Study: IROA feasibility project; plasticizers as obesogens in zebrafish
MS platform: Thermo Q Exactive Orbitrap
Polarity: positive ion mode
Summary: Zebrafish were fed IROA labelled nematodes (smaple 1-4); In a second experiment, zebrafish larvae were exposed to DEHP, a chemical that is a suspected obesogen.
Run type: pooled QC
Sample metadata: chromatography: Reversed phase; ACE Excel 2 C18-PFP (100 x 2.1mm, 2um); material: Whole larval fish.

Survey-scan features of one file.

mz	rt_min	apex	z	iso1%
132.045	8.00	2.7e5	-	-
192.105	8.00	2.3e5	1	9
481.262	8.00	1.7e5	1	20
292.990	8.00	1.4e5	-	-
250.064	8.02	3.1e5	1	13
213.112	8.02	2.8e5	1	11
152.070	8.02	2.2e5	1	11
141.091	8.03	3.3e5	1	8
267.120	8.03	2.2e5	1	14
177.100	8.03	1.9e5	1	11
155.118	8.04	7.9e5	1	9
139.075	8.04	6.5e5	1	8
149.023	8.04	2.5e5	1	9
246.169	8.04	1.1e6	1	10
155.107	8.05	1.9e5	1	8
137.096	8.05	1.4e5	-	-
265.154	8.05	1.7e5	1	18
229.146	8.05	1.5e5	1	24
174.113	8.06	4.5e5	1	9
128.107	8.06	2.7e5	1	7
98.984	8.06	1.9e5	-	-
239.088	8.06	1.6e5	1	11
243.133	8.07	3.1e5	1	11
211.143	8.07	2.2e5	1	11
227.128	8.08	3.4e5	-	-
245.137	8.08	1.7e5	1	15
129.091	8.08	1.6e5	-	-
140.068	8.09	9.3e5	1	5
163.057	8.10	5.7e5	2	14
129.055	8.10	3.5e5	-	-
111.044	8.10	2.2e5	1	9
185.115	8.10	1.4e5	-	-
160.097	8.10	1.4e5	-	-
215.075	8.10	2.9e5	2	20
163.133	8.10	1.7e5	-	-
201.112	8.10	1.4e5	-	-
151.549	8.11	1.0e6	2	15
143.045	8.11	3.6e5	-	-
218.138	8.11	6.4e5	1	11
225.052	8.11	3.8e5	1	10
81.070	8.11	1.8e5	-	-
417.148	8.11	1.6e5	1	24
231.060	8.11	1.5e5	-	-
216.123	8.11	1.5e5	-	-
206.070	8.11	1.0e6	2	16
395.167	8.11	9.2e5	1	19
133.538	8.11	6.0e5	-	-
520.332	8.11	4.3e5	1	23
266.069	8.11	3.8e5	1	11
105.070	8.11	3.6e5	1	9
95.086	8.11	1.9e5	-	-
490.284	8.11	1.5e5	1	19
162.038	8.11	1.4e5	-	-
174.565	8.11	1.4e5	2	17
111.541	8.12	2.6e5	-	-
146.060	8.12	3.6e5	-	-
403.185	8.13	1.8e5	1	21
245.185	8.13	9.3e5	1	15
171.091	8.13	1.7e5	1	14
207.062	8.13	5.7e5	1	10
153.111	8.13	5.2e5	-	-
231.123	8.13	4.9e5	1	13
146.093	8.13	2.4e5	1	7
139.076	8.13	2.1e5	-	-
144.081	8.14	9.6e5	1	11
185.081	8.14	9.0e5	1	9
140.068	8.14	9.0e5	-	-
227.130	8.14	6.6e5	-	-
167.070	8.14	2.9e5	1	11
329.157	8.14	2.5e5	1	18
202.107	8.14	2.5e5	1	10
153.044	8.14	1.5e5	-	-
372.199	8.14	1.5e5	2	47
156.042	8.14	2.2e5	1	6
156.138	8.17	4.4e5	1	10
174.149	8.17	3.8e5	1	9
196.130	8.17	1.6e5	1	10
232.155	8.17	5.0e5	1	14
89.507	8.17	1.9e5	-	-
283.115	8.18	1.6e5	1	15
82.537	8.19	5.6e5	-	-
152.070	8.19	3.9e5	1	8
70.012	8.19	9.7e5	-	-
211.143	8.19	6.3e5	1	11
195.099	8.20	8.0e5	1	9
173.117	8.20	6.3e5	1	11
190.143	8.20	3.0e5	1	9
137.096	8.20	3.0e5	1	9
155.106	8.20	3.0e5	1	12
267.120	8.21	2.9e5	1	11
564.360	8.22	2.4e5	1	27
150.091	8.23	1.1e6	1	9
207.062	8.23	1.1e6	1	9
149.059	8.23	4.5e5	1	9
141.536	8.23	4.3e5	-	-
211.094	8.23	2.0e5	1	12
174.113	8.24	9.8e5	1	8
141.091	8.24	2.1e5	1	9
128.107	8.24	1.9e5	-	-
132.102	8.24	1.6e5	-	-
